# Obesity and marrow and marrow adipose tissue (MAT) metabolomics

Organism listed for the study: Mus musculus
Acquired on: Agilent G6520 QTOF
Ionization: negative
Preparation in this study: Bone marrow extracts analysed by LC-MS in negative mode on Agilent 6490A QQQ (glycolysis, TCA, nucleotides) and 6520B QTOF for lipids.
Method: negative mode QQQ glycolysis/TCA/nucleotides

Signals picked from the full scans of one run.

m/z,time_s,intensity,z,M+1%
607.306,111,3.9e3,-,-
645.303,111,3.8e3,-,-
593.280,111,3.7e3,1,30
470.249,111,3.6e3,-,-
409.174,111,3.6e3,-,-
749.350,111,3.4e3,1,38
677.321,111,3.3e3,-,-
705.328,111,3.2e3,-,-
803.385,111,2.9e3,1,42
765.357,111,2.9e3,-,-
667.320,111,2.8e3,1,41
759.363,111,2.8e3,-,-
753.380,111,2.8e3,-,-
791.378,111,2.7e3,1,40
761.355,111,2.6e3,1,41
719.350,111,2.6e3,1,48
767.365,111,2.5e3,-,-
486.234,111,2.4e3,-,-
775.371,111,2.4e3,1,44
751.363,111,2.3e3,-,-
601.273,112,9.6e3,1,33
527.238,112,8.0e3,1,33
489.266,112,7.1e3,-,-
583.273,112,6.4e3,1,36
613.281,112,6.1e3,1,36
597.282,112,6.0e3,1,33
619.281,112,5.7e3,-,-
465.224,112,4.6e3,-,-
513.290,112,4.5e3,-,-
417.323,112,4.4e3,-,-
567.272,112,4.4e3,1,34
577.267,112,4.4e3,-,-
563.285,112,4.1e3,-,-
663.336,112,4.1e3,1,36
625.302,112,4.1e3,-,-
579.287,112,4.0e3,-,-
653.322,112,3.9e3,1,39
661.315,112,3.8e3,-,-
589.277,112,3.5e3,-,-
225.115,112,3.4e3,-,-
419.209,112,3.4e3,-,-
805.376,112,3.4e3,1,41
741.360,112,2.8e3,1,38
725.350,112,2.4e3,1,45
801.385,112,2.4e3,-,-
560.258,112,2.4e3,-,-
785.376,112,2.4e3,-,-
543.239,113,1.2e4,1,28
59.015,113,7.9e3,-,-
657.304,113,7.9e3,1,36
655.316,113,6.5e3,-,-
511.233,113,5.5e3,-,-
505.260,113,5.5e3,-,-
587.273,113,5.2e3,-,-
445.203,113,5.0e3,-,-
477.238,113,4.8e3,1,33
611.289,113,4.7e3,1,36
519.244,113,4.5e3,-,-
473.237,113,3.9e3,-,-
693.325,113,3.6e3,1,36
299.158,113,3.5e3,-,-
679.345,113,3.4e3,1,43
771.376,113,3.2e3,1,52
395.164,113,3.1e3,-,-
591.277,113,3.1e3,-,-
393.193,113,3.0e3,-,-
707.336,113,2.9e3,1,45
239.067,113,2.9e3,-,-
325.168,113,2.8e3,-,-
383.173,113,2.7e3,-,-
542.251,113,2.6e3,-,-
283.267,114,3.6e4,1,19
389.186,114,1.0e4,1,20
493.236,114,8.7e3,1,28
373.188,114,7.7e3,1,20
565.287,114,6.0e3,1,39
525.245,114,5.8e3,-,-
561.263,114,5.1e3,-,-
457.199,114,4.8e3,-,-
595.288,114,4.8e3,1,39
713.346,114,4.3e3,-,-
549.283,114,4.3e3,1,30
417.218,114,4.0e3,1,29
531.254,114,3.8e3,-,-
605.304,114,3.6e3,-,-
437.198,114,3.6e3,-,-
533.263,114,3.4e3,-,-
223.030,114,2.9e3,-,-
137.062,114,2.7e3,-,-
709.349,114,2.6e3,-,-
269.142,114,2.3e3,-,-
113.062,115,7.2e3,-,-
503.237,115,6.3e3,-,-
521.257,115,5.9e3,1,34
467.215,115,5.6e3,-,-
537.254,115,4.8e3,-,-
443.186,115,4.5e3,-,-
475.251,115,4.5e3,1,30
473.228,115,4.2e3,-,-
423.181,115,4.0e3,1,27
403.198,115,4.0e3,-,-
547.270,115,3.8e3,-,-
695.349,115,3.7e3,1,36
551.270,115,3.4e3,-,-
241.115,115,3.4e3,-,-
395.159,115,3.4e3,-,-
371.168,115,3.2e3,-,-
437.192,115,3.2e3,-,-
397.167,115,3.1e3,-,-
609.296,115,3.1e3,-,-
421.196,115,2.9e3,-,-
347.173,115,2.9e3,-,-
331.167,115,2.8e3,-,-
371.071,115,2.8e3,-,-
359.183,115,2.7e3,-,-
379.165,115,2.7e3,-,-
139.077,115,2.7e3,-,-
616.284,115,2.6e3,-,-
125.098,115,2.3e3,-,-
108.998,116,1.7e4,-,-
447.226,116,8.6e3,1,26
581.285,116,6.1e3,1,35
155.073,116,5.7e3,-,-
453.197,116,5.4e3,-,-
475.244,116,4.2e3,-,-
357.188,116,4.2e3,-,-
495.223,116,4.1e3,-,-
507.259,116,3.9e3,1,33
435.221,116,3.5e3,-,-
651.310,116,3.3e3,1,34
415.210,116,3.3e3,-,-
479.226,116,3.2e3,-,-
345.159,116,3.1e3,-,-
355.167,116,3.1e3,-,-
341.182,116,3.0e3,-,-
211.102,116,2.8e3,-,-
255.124,116,2.7e3,-,-
165.044,116,2.4e3,-,-
111.046,116,2.4e3,-,-
297.053,116,2.4e3,-,-
639.317,117,5.7e3,-,-
431.222,117,5.6e3,-,-
391.196,117,5.2e3,1,22
491.252,117,5.0e3,1,36
333.161,117,4.9e3,-,-
451.219,117,4.4e3,-,-
409.183,117,4.0e3,-,-
405.188,117,3.9e3,-,-
411.164,117,3.7e3,-,-
241.111,117,3.6e3,-,-
387.177,117,3.5e3,-,-
317.163,117,3.5e3,-,-
399.199,117,3.4e3,-,-
169.088,117,3.1e3,-,-
185.085,117,3.0e3,-,-
301.165,117,2.7e3,-,-
195.104,117,2.6e3,-,-
502.227,117,2.3e3,-,-
463.224,118,7.5e3,1,26
441.183,118,5.0e3,-,-
586.338,118,4.3e3,-,-
329.159,118,3.2e3,-,-
271.123,118,3.0e3,-,-
315.152,118,2.8e3,-,-
273.136,118,2.7e3,-,-
261.068,118,2.6e3,-,-
123.014,119,5.6e3,-,-
121.045,119,3.0e3,-,-
455.186,122,6.0e3,-,-
199.807,122,2.9e3,-,-
245.045,123,3.6e4,-,-
499.208,123,1.2e4,-,-
617.274,123,1.2e4,1,29
557.246,123,1.0e4,1,32
427.177,123,9.6e3,1,24
483.210,123,9.0e3,1,30
425.168,123,8.6e3,-,-
691.310,123,7.5e3,-,-
545.244,123,7.2e3,1,30
471.205,123,6.6e3,-,-
209.068,123,6.2e3,-,-
529.231,123,5.9e3,-,-
119.036,123,5.3e3,-,-
473.208,123,4.4e3,-,-
246.053,123,3.7e3,-,-
287.059,123,3.4e3,-,-
365.145,123,3.1e3,-,-
395.154,123,2.9e3,-,-
330.924,123,2.7e3,-,-
351.136,123,2.3e3,-,-
501.214,124,1.7e4,1,24
559.252,124,1.0e4,1,32
485.215,124,9.7e3,-,-
441.179,124,8.1e3,1,23
689.318,124,5.6e3,1,35
355.149,124,4.8e3,-,-
381.146,124,3.7e3,-,-
397.159,124,3.7e3,-,-
465.219,124,3.4e3,-,-
486.226,124,3.2e3,-,-
446.191,124,2.8e3,-,-
472.238,124,2.4e3,-,-
429.186,125,8.3e3,1,25
487.216,125,7.4e3,-,-
469.207,125,6.0e3,-,-
381.142,125,3.8e3,-,-
631.283,126,7.7e3,1,31
313.110,126,5.5e3,1,16
261.060,126,5.4e3,-,-
369.145,126,5.3e3,-,-
489.214,126,3.4e3,-,-
357.144,126,3.3e3,-,-
367.145,126,3.2e3,1,28
353.137,126,2.8e3,-,-
692.314,126,2.7e3,-,-
443.179,127,9.7e3,1,27
503.217,127,9.1e3,1,28
515.216,127,6.9e3,-,-
413.165,127,4.6e3,-,-
521.240,127,4.0e3,1,30
415.176,127,3.9e3,-,-
283.098,127,3.8e3,-,-
537.245,127,3.1e3,-,-
330.920,127,2.3e3,-,-
247.043,128,3.4e4,1,13
385.153,128,5.9e3,-,-
407.193,128,4.7e3,-,-
311.121,128,2.8e3,-,-
263.057,128,2.7e3,-,-
371.151,129,8.7e3,-,-
373.150,129,4.7e3,-,-
331.111,129,3.7e3,-,-
134.896,130,4.2e4,-,-
136.893,130,1.6e4,-,-
315.118,130,4.2e3,-,-
345.109,130,3.6e3,-,-
341.134,130,2.7e3,-,-
955.975,130,2.5e3,-,-
249.036,131,1.2e4,-,-
329.108,131,5.9e3,-,-
383.150,131,5.5e3,1,23
135.896,131,5.0e3,-,-
317.109,131,2.8e3,-,-
160.913,131,2.8e3,-,-
158.913,131,2.7e3,-,-
511.234,131,2.5e3,-,-
194.907,131,2.4e3,-,-
132.902,131,2.3e3,-,-
297.111,131,2.3e3,-,-
621.322,132,3.4e4,1,38
116.930,132,3.1e4,-,-
585.344,132,2.5e4,1,38
517.214,132,9.6e3,1,28
431.186,132,4.6e3,-,-
117.930,132,4.2e3,-,-
388.145,132,3.9e3,-,-
372.146,132,3.2e3,-,-
574.247,132,3.2e3,-,-
563.253,132,3.2e3,1,31
421.189,132,2.3e3,-,-
575.251,133,1.3e4,1,30
387.149,133,1.3e4,-,-
445.187,133,1.2e4,-,-
579.271,133,3.1e3,-,-
461.188,134,1.4e4,1,22
649.287,134,1.1e4,1,34
519.223,134,1.1e4,1,28
591.253,134,1.0e4,1,24
633.288,134,8.1e3,1,32
459.191,134,8.0e3,-,-
533.224,134,7.8e3,1,27
401.160,134,7.0e3,1,22
457.188,134,6.7e3,-,-
589.254,134,6.6e3,1,29
705.318,134,5.9e3,-,-
531.230,134,5.7e3,1,35
343.120,134,5.5e3,-,-
447.195,134,5.0e3,1,27
721.323,134,4.8e3,1,33
505.224,134,4.7e3,-,-
327.120,134,4.6e3,-,-
399.155,134,4.1e3,-,-
595.278,134,3.8e3,1,35
645.292,134,3.8e3,1,36
677.310,134,3.6e3,1,33
749.346,134,3.1e3,1,46
653.308,134,3.1e3,1,34
553.259,134,3.0e3,-,-
719.327,134,3.0e3,1,34
405.173,134,2.9e3,-,-
535.225,135,1.2e4,1,28
593.261,135,9.8e3,1,29
393.104,135,8.5e3,1,20
475.198,135,7.5e3,-,-
647.287,135,7.4e3,1,31
723.326,135,7.1e3,1,36
607.265,135,6.6e3,1,28
665.294,135,6.4e3,1,15
477.206,135,5.9e3,-,-
663.294,135,5.9e3,1,25
707.323,135,5.7e3,1,41
605.269,135,5.2e3,-,-
763.354,135,4.3e3,1,35
551.246,135,4.0e3,-,-
681.309,135,3.7e3,-,-
797.363,135,3.5e3,-,-
739.333,135,3.5e3,-,-
779.361,135,3.4e3,1,45
795.363,135,3.2e3,-,-
737.338,135,3.1e3,-,-
661.302,135,3.0e3,1,41
727.346,135,2.8e3,-,-
695.325,135,2.6e3,-,-
741.340,135,2.5e3,-,-
666.298,135,2.4e3,-,-
839.388,135,2.4e3,-,-
799.369,135,2.3e3,-,-
199.806,136,4.3e3,-,-
549.246,136,2.8e3,-,-
419.178,136,2.5e3,-,-
197.809,137,7.5e3,-,-
195.812,137,7.0e3,-,-
160.843,137,2.8e3,-,-
162.841,137,2.2e3,-,-
380.979,139,2.6e3,-,-
330.980,139,2.3e3,-,-
248.975,140,1.1e5,-,-
411.110,145,1.2e4,-,-
249.977,145,3.7e3,-,-
158.059,145,3.2e3,-,-
473.284,146,3.2e3,-,-
255.091,146,3.0e3,-,-
421.229,148,3.3e4,1,22
412.114,148,2.8e3,-,-
413.109,150,4.4e3,1,22
287.056,150,3.6e3,-,-
293.182,153,6.5e3,1,18
309.176,154,4.0e3,1,21
339.203,157,3.0e3,1,31
265.150,159,1.4e4,1,15
325.187,160,9.5e3,1,20
311.172,164,1.2e4,1,23
311.298,167,3.0e3,1,25
297.155,168,6.2e3,1,21
283.267,175,1.4e5,1,20
281.251,179,7.5e3,1,19
269.251,179,6.5e3,1,22
168.991,180,8.0e3,-,-
137.037,181,2.3e3,-,-
209.069,182,2.0e4,1,10
251.098,182,9.2e3,1,17
313.044,183,7.6e3,-,-
134.049,184,2.6e4,-,-
427.131,184,1.3e4,-,-
248.046,184,5.6e3,-,-
245.046,185,1.1e5,1,9
255.236,185,9.0e4,1,19
426.134,185,3.0e3,-,-
468.999,186,2.4e3,-,-
297.246,186,2.4e3,1,29
428.134,187,2.9e3,-,-
247.043,188,5.1e4,-,-
391.021,188,7.7e3,1,23
101.026,188,4.0e3,-,-
59.015,188,4.0e3,-,-
591.303,188,2.3e3,-,-
241.219,190,5.5e3,1,21
429.131,190,4.4e3,-,-
241.075,192,1.0e4,1,15
119.036,194,1.4e4,-,-
227.204,196,1.1e4,1,17
89.026,196,2.6e3,-,-
533.269,206,2.4e3,-,-
389.184,207,2.5e3,-,-
463.227,208,2.5e3,-,-
403.201,209,9.0e3,1,22
477.238,209,8.8e3,1,26
433.211,210,2.4e3,1,29
347.140,212,4.4e3,1,23
387.199,212,2.3e3,-,-
405.198,212,2.3e3,-,-
199.172,213,1.2e4,1,14
551.275,213,4.2e3,-,-
349.154,213,3.6e3,1,20
153.025,213,2.6e3,-,-
421.190,214,2.5e3,1,31
461.244,215,4.1e3,1,32
447.228,216,3.3e3,1,25
535.274,216,2.8e3,-,-
507.249,216,2.6e3,-,-
373.189,218,2.8e3,-,-
421.197,219,2.4e3,-,-
493.235,220,3.3e3,1,31
325.024,220,2.9e3,-,-
419.198,222,5.1e3,-,-
331.156,222,2.3e3,1,23
345.158,224,4.0e3,-,-
293.179,227,3.9e3,1,22
421.205,228,2.3e3,-,-
171.140,237,3.1e3,1,20
